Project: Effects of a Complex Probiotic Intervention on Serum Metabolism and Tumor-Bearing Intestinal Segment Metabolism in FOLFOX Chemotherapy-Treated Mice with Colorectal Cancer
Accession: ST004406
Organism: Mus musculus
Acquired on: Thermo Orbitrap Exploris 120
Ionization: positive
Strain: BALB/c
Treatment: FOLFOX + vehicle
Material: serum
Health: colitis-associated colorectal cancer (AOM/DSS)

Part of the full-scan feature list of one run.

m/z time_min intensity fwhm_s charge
192.098 3.70 3.3e5 9 -
213.022 3.70 1.8e5 5 -
289.125 3.70 1.7e5 12 -
207.014 3.70 1.6e5 7 -
167.022 3.70 1.5e5 4 -
375.098 3.70 1.4e5 5 -
133.097 3.70 1.3e5 6 -
288.087 3.70 1.2e5 7 -
172.133 3.70 1.1e5 4 -
281.048 3.70 8.9e4 8 -
84.081 3.70 8.6e4 15 -
465.056 3.70 8.2e4 4 -
131.047 3.70 7.8e4 5 -
110.071 3.70 7.3e4 15 -
274.187 3.70 7.0e4 3 -
189.135 3.70 6.2e4 6 -
173.071 3.70 5.8e4 15 -
188.035 3.70 5.7e4 6 -
170.129 3.70 5.5e4 15 -
359.091 3.71 8.1e5 4 1
101.071 3.71 8.0e5 7 1
151.048 3.71 6.7e5 5 -
527.143 3.71 4.4e5 6 1
214.107 3.71 4.2e5 6 -
148.074 3.71 3.6e5 7 -
381.073 3.71 1.6e5 4 -
444.069 3.71 1.6e5 4 -
85.048 3.71 1.5e5 8 -
612.120 3.71 1.3e5 3 -
96.056 3.71 9.3e4 15 -
91.050 3.71 9.1e4 11 -
446.136 3.71 8.4e4 4 -
337.109 3.71 7.6e4 3 -
496.340 3.71 7.3e4 10 -
402.098 3.71 7.2e4 5 -
265.115 3.71 7.2e4 4 -
178.058 3.71 6.3e4 8 -
163.050 3.71 6.0e4 12 -
140.002 3.72 4.3e5 41 -
247.128 3.72 1.4e5 6 -
290.269 3.72 8.3e4 16 -
118.086 3.73 1.9e6 3 -
362.217 3.73 1.7e6 3 -
616.194 3.73 4.7e5 4 -
101.060 3.73 4.6e5 3 -
464.117 3.73 4.3e5 5 -
100.076 3.73 3.3e5 4 -
433.225 3.73 1.8e5 4 -
421.132 3.73 1.2e5 4 -
614.484 3.73 9.9e4 6 -
98.975 3.73 8.4e4 39 -
262.103 3.75 2.8e6 3 -
71.072 3.75 3.9e5 3 -
161.130 3.75 3.9e5 3 -
86.097 3.75 3.0e5 6 -
684.202 3.75 2.1e5 5 -
344.074 3.75 2.1e5 3 -
236.993 3.75 2.0e5 3 -
198.974 3.75 1.7e5 3 -
165.051 3.75 1.7e5 39 -
449.200 3.75 1.6e5 3 -
70.023 3.75 1.4e5 3 -
407.117 3.75 1.3e5 4 -
400.116 3.75 1.1e5 4 -
584.473 3.75 1.1e5 10 -
506.278 3.75 9.6e4 9 -
361.087 3.76 2.8e6 3 -
336.087 3.76 2.6e6 3 1
284.106 3.76 2.6e6 3 -
404.130 3.76 1.9e6 3 1
622.172 3.76 1.8e6 3 1
384.065 3.76 1.7e6 3 1
386.120 3.76 1.5e6 3 1
483.186 3.76 1.4e6 3 1
125.000 3.76 1.3e6 3 -
521.143 3.76 9.8e5 3 -
501.197 3.76 8.3e5 3 -
539.154 3.76 7.9e5 3 -
426.113 3.76 7.4e5 3 -
261.605 3.76 7.2e5 3 -
240.099 3.76 5.6e5 3 -
283.110 3.76 5.6e5 3 -
105.110 3.76 5.0e5 3 -
403.134 3.76 4.6e5 3 -
420.100 3.76 4.5e5 2 -
124.997 3.76 4.1e5 3 -
383.069 3.76 3.8e5 3 -
86.095 3.76 3.7e5 3 -
385.124 3.76 3.6e5 3 -
673.220 3.76 3.6e5 3 -
98.985 3.76 3.3e5 3 -
368.109 3.76 3.3e5 3 -
98.982 3.76 2.5e5 3 -
486.221 3.76 2.5e5 3 -
318.077 3.76 2.4e5 3 -
638.146 3.76 2.2e5 3 -
616.226 3.76 1.9e5 3 -
71.073 3.76 1.7e5 3 -
685.204 3.76 1.6e5 4 -
806.571 3.76 1.6e5 5 -
302.073 3.76 1.5e5 3 -
701.171 3.76 1.4e5 3 -
570.458 3.76 1.2e5 12 -
540.447 3.76 8.4e4 11 -
432.222 3.77 1.1e6 5 -
266.076 3.77 9.2e5 3 -
473.142 3.77 7.3e5 2 -
189.123 3.77 6.3e5 3 -
491.153 3.77 5.3e5 3 -
365.069 3.77 4.5e5 4 -
414.186 3.77 4.1e5 5 -
440.061 3.77 3.5e5 4 -
360.125 3.77 3.4e5 6 -
533.122 3.77 3.3e5 4 -
590.145 3.77 2.5e5 3 -
225.100 3.77 2.3e5 3 -
703.576 3.77 1.9e5 7 -
760.583 3.77 1.4e5 5 -
167.010 3.77 1.2e5 3 -
482.406 3.77 1.1e5 4 -
786.602 3.77 1.0e5 9 -
204.087 3.77 6.6e4 7 -
142.035 3.77 6.0e4 39 -
276.144 3.78 8.7e5 3 -
286.151 3.78 8.7e5 3 -
416.117 3.78 6.0e5 4 -
188.992 3.78 5.9e5 3 -
400.196 3.78 5.1e5 4 -
282.050 3.78 4.7e5 5 -
434.128 3.78 1.9e5 4 -
203.150 3.78 1.4e5 37 -
184.980 3.78 1.4e5 3 -
758.569 3.78 1.3e5 16 -
213.023 3.78 8.3e4 6 -
132.077 3.79 2.2e6 18 -
346.186 3.79 5.7e5 3 -
388.160 3.79 4.5e5 2 -
175.108 3.79 2.2e5 4 -
147.069 3.79 2.1e5 8 -
190.119 3.79 1.7e5 12 -
147.070 3.79 1.6e5 8 -
171.077 3.79 9.9e4 42 -
171.088 3.79 9.6e4 19 -
212.101 3.79 9.5e4 6 -
259.139 3.79 7.8e4 8 -
84.044 3.80 2.3e6 8 -
334.186 3.80 1.9e6 3 -
216.063 3.80 9.5e5 3 -
185.032 3.80 8.6e5 9 -
106.050 3.80 5.4e5 14 -
225.207 3.80 4.6e5 32 -
238.045 3.80 3.4e5 2 -
147.113 3.80 3.4e5 21 -
113.082 3.80 2.5e5 19 -
260.027 3.80 2.4e5 3 -
96.056 3.80 1.0e5 19 -
147.086 3.80 9.6e4 8 -
130.055 3.80 9.4e4 5 -
213.098 3.80 8.1e4 9 -
167.022 3.80 7.4e4 9 -
198.124 3.80 6.8e4 99 -
336.165 3.80 5.3e4 9 -
191.102 3.80 5.3e4 6 -
157.083 3.82 5.7e5 4 -
172.083 3.82 2.6e5 4 -
224.103 3.82 1.7e5 2 -
211.144 3.82 6.9e4 5 -
189.135 3.82 6.8e4 19 -
332.170 3.83 2.8e6 3 1
348.201 3.83 3.2e5 3 -
304.139 3.83 1.6e5 5 -
459.287 3.83 1.0e5 5 2
255.065 3.83 9.9e4 3 -
365.105 3.83 8.6e4 5 -
140.057 3.83 6.8e4 5 -
136.048 3.83 6.6e4 15 -
276.018 3.83 5.5e4 11 -
288.144 3.84 2.0e6 3 1
359.125 3.84 5.0e5 19 -
430.162 3.84 2.3e5 21 1
85.027 3.84 2.3e5 2 -
429.210 3.84 9.5e4 19 -
85.029 3.84 9.1e4 5 -
526.432 3.84 7.1e4 40 -
177.025 3.84 7.0e4 13 -
289.071 3.84 6.9e4 18 -
234.918 3.84 6.3e4 17 -
252.157 3.84 6.2e4 18 -
259.094 3.84 5.9e4 4 -
295.025 3.84 5.7e4 5 -
315.087 3.84 5.5e4 19 -
758.222 3.84 5.1e4 47 -
297.999 3.84 5.0e4 5 -
383.204 3.85 3.9e5 6 1
375.099 3.85 1.9e5 13 1
203.139 3.85 1.9e5 5 -
709.426 3.85 1.4e5 6 -
310.154 3.85 1.2e5 6 -
402.098 3.85 1.1e5 12 -
749.394 3.85 9.9e4 5 -
446.136 3.85 8.8e4 11 -
265.116 3.85 8.5e4 19 -
310.235 3.85 5.3e4 18 -
369.213 3.85 5.1e4 4 -
302.104 3.85 5.1e4 17 -
176.103 3.87 6.6e5 9 -
198.085 3.87 4.0e5 8 -
159.076 3.87 2.4e5 9 -
676.830 3.87 1.1e5 3 2
382.057 3.87 1.0e5 4 -
214.059 3.87 9.8e4 8 -
388.070 3.87 8.4e4 6 -
97.051 3.87 7.9e4 18 -
114.077 3.87 7.2e4 19 -
154.074 3.88 2.9e6 5 -
148.060 3.88 2.5e6 5 1
357.213 3.88 6.6e5 4 1
418.193 3.88 5.7e5 2 -
136.064 3.88 4.2e5 4 -
102.055 3.88 3.7e5 29 -
89.055 3.88 2.2e5 4 -
214.006 3.88 1.5e5 5 -
220.020 3.88 1.5e5 6 -
198.038 3.88 1.3e5 6 -
87.055 3.88 1.3e5 48 -
107.065 3.88 1.2e5 5 -
192.024 3.88 1.2e5 5 -
157.061 3.88 9.5e4 6 -
159.088 3.88 8.9e4 19 -
366.089 3.88 8.1e4 3 -
360.076 3.88 7.3e4 4 -
178.058 3.88 5.7e4 18 -
707.420 3.89 1.2e6 7 1
304.175 3.89 3.2e5 3 -
250.111 3.89 2.5e5 3 -
729.402 3.89 1.4e5 8 1
636.383 3.89 9.7e4 6 1
231.134 3.89 9.6e4 3 -
309.129 3.89 8.2e4 5 -
176.067 3.91 1.4e6 2 -
218.125 3.91 3.2e5 3 -
354.213 3.91 1.2e5 6 2
139.062 3.91 1.1e5 52 -
91.050 3.91 9.1e4 19 -
165.066 3.91 6.0e4 39 -
156.102 3.92 3.6e5 3 -
247.092 3.92 2.3e5 3 -
376.196 3.92 2.0e5 6 -
343.161 3.92 1.7e5 4 -
141.077 3.92 1.3e5 20 -
188.176 3.92 9.9e4 19 -
123.092 3.92 6.5e4 18 -
320.134 3.94 1.7e5 4 -
505.225 3.94 1.3e5 3 -
147.070 3.94 8.6e4 7 -
184.073 3.95 6.5e5 3 -
256.094 3.95 5.1e5 4 1
278.076 3.95 2.6e5 4 -
272.172 3.95 1.9e5 3 -
220.118 3.95 1.7e5 4 -
294.050 3.95 9.0e4 4 -
172.072 3.95 6.3e4 3 -
158.165 3.95 5.5e4 19 -
222.080 3.96 1.1e6 3 -
320.170 3.96 6.3e5 3 -
129.102 3.96 2.8e5 8 -
189.160 3.96 2.0e5 37 -
260.172 3.96 1.1e5 5 -
157.083 3.98 6.7e5 15 1
162.076 3.98 2.5e5 8 -
219.098 3.98 2.3e5 5 -
250.178 3.98 1.8e5 19 -
120.081 3.98 7.0e4 19 -
344.134 3.98 6.3e4 4 -
468.293 3.99 4.0e5 5 1
227.103 3.99 6.5e4 3 -
213.123 4.01 1.2e6 6 1
245.113 4.01 3.6e5 3 -
263.112 4.01 1.5e5 3 -
281.048 4.01 1.4e5 18 -
121.069 4.01 1.2e5 4 -
301.141 4.01 1.1e5 19 -
270.109 4.01 9.5e4 9 -
308.091 4.01 8.1e4 3 -
212.103 4.01 7.1e4 4 -
350.181 4.02 9.4e5 3 -
286.140 4.02 5.6e5 5 1
252.098 4.02 1.4e5 10 -
314.124 4.02 1.1e5 4 -
246.156 4.03 6.5e5 4 1
144.928 4.03 1.2e5 19 -
285.167 4.03 1.1e5 4 -
107.967 4.03 1.0e5 19 -
140.093 4.03 6.8e4 9 -
248.113 4.03 5.3e4 5 -
232.129 4.05 1.3e5 3 -
266.106 4.05 5.4e4 13 -
227.114 4.06 7.8e5 4 -
245.125 4.06 1.7e5 4 -
249.096 4.06 1.3e5 3 -
210.087 4.06 7.8e4 3 -
156.077 4.08 2.1e6 16 -
122.081 4.08 6.0e5 16 -
174.135 4.08 5.7e5 3 -
275.135 4.08 4.0e5 2 -
289.126 4.08 4.0e5 18 1
360.129 4.08 2.4e5 4 -
133.097 4.08 2.2e5 20 -
110.071 4.08 1.8e5 19 -
137.107 4.08 1.2e5 37 -
174.099 4.08 1.2e5 8 -
266.173 4.08 1.1e5 19 -
316.188 4.08 6.1e4 19 -
374.145 4.09 3.2e5 3 -
751.410 4.09 2.7e5 3 1
205.082 4.10 1.3e6 6 1
249.108 4.10 2.5e5 9 -
231.098 4.10 2.0e5 9 -
188.055 4.10 1.4e5 7 -
295.095 4.10 1.0e5 3 -
302.123 4.10 9.5e4 4 -
376.710 4.10 6.3e4 5 -
133.061 4.12 3.8e5 8 -
134.045 4.12 2.0e5 7 -
144.982 4.13 6.0e5 56 1
310.176 4.13 5.5e5 5 1
276.196 4.13 4.7e5 7 1
137.983 4.13 4.3e5 3 -
252.977 4.13 2.9e5 3 -
220.916 4.13 1.7e5 4 -
120.957 4.13 1.6e5 3 -
257.933 4.13 1.5e5 4 -
243.098 4.13 1.3e5 3 -
277.180 4.13 1.2e5 3 -
218.975 4.13 9.0e4 4 -
487.920 4.13 8.8e4 3 -
372.926 4.13 8.2e4 3 -
366.909 4.13 8.2e4 3 -
602.915 4.13 7.5e4 3 -
292.942 4.13 7.4e4 3 -
234.185 4.13 7.1e4 7 -
340.865 4.13 7.0e4 5 -
191.066 4.13 6.5e4 4 -
333.140 4.14 1.1e6 3 -
142.939 4.14 6.7e5 7 -
158.912 4.14 1.8e5 6 -
376.208 4.14 1.5e5 6 -
240.906 4.14 9.5e4 4 -
363.104 4.14 6.6e4 3 -
492.876 4.14 5.5e4 3 -
128.071 4.15 1.6e6 32 1
262.888 4.15 5.9e5 7 -
298.101 4.15 4.3e5 5 1
278.862 4.15 3.1e5 7 -
398.811 4.15 2.7e5 7 -
288.253 4.15 2.6e5 7 1
144.066 4.15 2.6e5 45 -
242.079 4.15 2.2e5 8 -
293.098 4.15 1.8e5 4 -
213.087 4.15 1.7e5 5 -
226.180 4.15 1.3e5 97 -
114.055 4.15 1.2e5 66 -
244.191 4.15 1.1e5 92 -
364.063 4.15 9.1e4 5 -
490.178 4.15 8.9e4 3 -
212.164 4.15 7.1e4 100 -
414.786 4.15 6.6e4 6 -
168.066 4.15 5.8e4 5 -
230.175 4.15 5.6e4 103 -
312.155 4.15 5.4e4 6 -
89.035 4.15 5.1e4 15 -
332.156 4.15 5.1e4 3 -
307.041 4.15 5.0e4 5 -
258.110 4.17 3.0e6 5 1
84.044 4.17 1.5e6 8 1
226.084 4.17 6.1e5 7 1
235.092 4.17 5.6e5 4 -
382.837 4.17 3.0e5 5 -
703.575 4.17 2.4e5 8 1
259.092 4.17 2.3e5 5 -
337.143 4.17 1.7e5 91 -
496.340 4.17 1.6e5 8 1
148.074 4.17 1.5e5 7 -
309.129 4.17 1.4e5 5 1
175.071 4.17 1.4e5 11 -
336.087 4.17 1.3e5 5 -
524.371 4.17 1.0e5 8 -
202.071 4.17 9.0e4 6 -
418.050 4.17 8.6e4 4 -
142.061 4.17 8.5e4 14 -
155.045 4.17 8.5e4 21 -
314.075 4.17 7.1e4 5 -
420.794 4.17 6.6e4 8 -
241.082 4.17 6.3e4 3 -
166.054 4.17 6.0e4 10 -
813.684 4.17 5.5e4 6 -
806.570 4.17 5.3e4 10 -
176.103 4.18 3.2e5 7 -
284.870 4.18 1.5e5 6 -
166.086 4.18 1.2e5 67 -
